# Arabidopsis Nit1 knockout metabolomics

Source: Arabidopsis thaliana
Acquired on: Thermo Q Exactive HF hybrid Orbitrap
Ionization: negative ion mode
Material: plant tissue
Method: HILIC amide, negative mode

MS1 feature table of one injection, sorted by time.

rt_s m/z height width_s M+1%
133 61.396 8.8e5 4 -
133 110.975 4.9e5 6 -
133 112.048 3.4e5 6 -
133 415.198 3.3e5 4 -
135 115.920 1.0e6 22 -
135 587.247 2.8e5 5 -
135 237.036 9.2e5 9 -
135 87.008 7.6e5 11 -
135 508.110 6.4e5 2 -
135 254.015 6.4e5 3 -
135 134.894 5.7e5 2 -
135 129.018 4.6e5 3 -
135 242.900 3.6e5 5 -
136 420.152 3.0e6 3 21
136 174.040 1.9e6 6 -
136 326.110 7.2e5 5 -
136 247.892 3.2e5 5 -
136 448.110 1.9e6 9 -
136 191.019 4.8e5 6 -
137 446.167 7.1e5 4 -
137 410.167 6.8e5 4 -
137 159.918 5.9e5 9 -
137 62.397 7.6e5 8 -
138 61.580 7.3e5 6 -
138 61.397 1.0e6 4 -
140 61.581 6.5e5 3 -
140 449.114 3.9e5 3 -
140 336.880 3.6e5 12 -
141 61.398 9.7e5 3 -
141 305.082 3.7e5 4 -
142 61.725 4.0e5 2 -
143 304.079 3.0e6 6 -
143 420.152 6.9e5 3 -
144 62.584 9.8e5 11 -
144 61.399 1.0e6 5 -
144 242.899 3.8e5 7 -
146 424.137 5.1e5 4 -
146 265.912 1.5e6 5 -
146 144.922 8.0e5 6 -
146 134.894 7.0e5 2 -
146 446.167 6.3e5 5 -
147 159.918 5.6e5 5 -
147 182.045 1.0e6 5 -
147 308.009 4.2e5 8 -
149 175.024 1.9e6 5 -
149 115.920 1.3e6 21 -
149 286.897 9.7e5 18 -
149 429.065 6.4e5 6 -
149 432.155 4.4e5 4 -
149 430.172 2.7e5 4 -
151 62.249 8.2e5 2 -
151 61.726 8.1e5 5 -
151 359.078 2.4e5 5 -
152 346.078 2.8e6 6 17
152 191.019 4.7e5 5 -
153 62.398 8.4e5 2 -
153 61.580 7.9e5 3 -
153 447.130 6.1e5 2 -
154 415.100 6.7e5 5 -
154 200.020 5.1e5 3 -
155 116.927 1.3e6 7 -
155 62.587 1.7e6 8 -
155 60.474 2.6e5 16 -
156 336.058 1.6e6 5 -
156 110.975 5.1e5 16 -
157 425.069 3.8e6 13 -
157 195.052 2.5e6 6 -
157 62.588 1.7e6 2 -
157 247.892 2.6e5 22 -
158 432.188 2.6e6 5 22
158 61.395 1.8e6 3 -
158 420.152 9.5e5 5 -
158 61.579 5.6e5 4 -
159 131.034 2.6e5 4 -
160 446.167 9.3e5 2 -
160 276.868 5.1e5 4 -
161 426.072 6.5e5 6 -
163 61.580 9.9e5 3 -
163 62.398 9.5e5 5 -
163 362.073 2.1e6 3 -
163 303.887 1.8e6 11 -
163 162.913 1.4e6 30 -
163 263.016 1.3e6 3 -
163 242.899 7.8e5 3 -
163 322.078 3.3e5 3 -
163 193.910 3.1e5 6 -
163 396.105 1.5e6 4 -
163 149.912 6.3e5 3 -
163 163.911 2.7e5 11 -
167 250.892 4.9e5 9 -
168 324.058 2.8e6 9 -
168 124.983 2.7e6 31 -
168 254.016 7.0e5 3 -
168 336.058 1.4e6 6 -
168 116.927 1.2e6 3 -
168 282.902 9.6e5 4 -
168 337.130 3.3e5 5 -
168 61.590 2.6e5 7 -
170 286.897 9.8e5 5 -
171 417.045 2.5e5 4 -
172 217.035 6.1e5 3 -
172 62.388 2.9e5 3 -
172 62.588 2.0e6 5 -
172 265.912 1.3e6 4 -
176 62.587 2.2e6 10 -
176 103.919 1.9e6 11 -
176 345.047 1.0e6 2 -
176 408.042 7.4e5 8 -
176 112.030 7.0e5 7 -
176 144.922 3.4e5 2 -
177 290.063 9.1e5 2 -
178 159.918 3.4e5 2 -
178 385.114 2.2e6 7 30
179 450.199 3.6e6 7 -
180 263.016 1.2e6 2 -
180 195.052 6.9e5 7 -
180 112.027 1.3e6 7 -
180 451.202 7.7e5 6 -
180 582.184 6.3e5 6 -
181 254.015 2.6e5 4 -
185 242.899 1.1e6 3 -
188 62.587 2.4e6 3 -
188 124.983 3.5e6 20 -
188 61.853 3.3e6 3 -
188 211.025 3.0e6 4 -
188 240.036 2.1e6 6 -
188 186.905 1.8e6 4 -
188 193.910 1.7e6 3 -
188 263.016 9.6e5 4 -
188 282.902 9.1e5 3 -
188 203.019 7.2e5 2 -
188 239.916 6.9e5 5 -
188 188.903 6.7e5 4 -
188 196.906 2.8e5 4 -
189 276.868 4.0e5 6 -
189 60.475 3.5e5 16 -
189 61.590 3.2e5 3 -
190 162.913 1.4e6 3 -
190 116.927 1.0e6 4 -
190 248.894 8.3e5 4 -
190 176.027 4.0e5 3 -
190 182.045 3.5e5 7 -
190 286.897 3.4e5 12 -
190 241.967 3.0e5 7 -
191 415.049 2.6e6 6 -
191 464.178 3.3e5 3 -
195 61.395 2.4e6 4 -
195 188.903 4.2e5 7 -
196 62.587 2.4e6 8 -
196 62.399 6.9e5 3 -
197 450.199 3.4e6 6 -
197 241.968 3.0e5 7 -
197 219.107 7.2e5 3 -
197 62.388 3.7e5 8 -
198 242.899 2.0e6 3 -
198 230.013 1.8e6 4 -
198 334.011 9.2e5 3 -
198 182.045 7.1e5 7 -
199 345.047 9.2e5 9 -
199 451.202 7.3e5 6 -
200 408.042 8.3e5 4 -
201 241.832 2.5e5 5 -
202 353.085 3.4e5 3 -
202 282.902 3.6e5 4 -
202 164.937 3.4e5 9 -
203 61.395 2.5e6 11 -
203 62.587 2.5e6 11 -
203 416.084 2.4e6 4 -
203 385.114 1.3e6 5 -
203 254.016 6.8e5 7 -
204 451.071 9.7e5 2 -
204 112.027 6.2e5 10 -
204 248.894 3.6e5 4 -
205 61.590 3.5e5 3 -
206 61.395 2.3e6 6 -
206 186.905 1.3e6 5 -
206 196.906 3.8e5 11 -
207 193.910 1.8e6 5 -
207 247.948 3.7e6 69 -
208 62.588 2.1e6 6 -
209 303.887 2.7e6 4 -
209 162.913 1.0e6 2 -
209 425.069 6.7e5 2 -
209 62.991 3.1e6 67 -
209 124.983 3.1e6 10 -
209 116.927 8.8e5 3 -
209 115.920 8.2e5 6 -
209 287.041 4.4e5 23 -
210 149.912 2.7e6 2 -
210 291.090 1.9e6 2 -
210 256.046 1.8e6 2 -
210 175.024 1.3e6 11 -
210 207.918 1.1e6 6 -
210 265.912 1.0e6 3 -
210 60.474 1.0e6 6 -
210 247.892 8.6e5 3 -
210 60.475 6.6e5 5 -
210 127.003 3.7e5 2 -
210 286.897 2.8e5 2 -
210 72.992 3.4e6 3 -
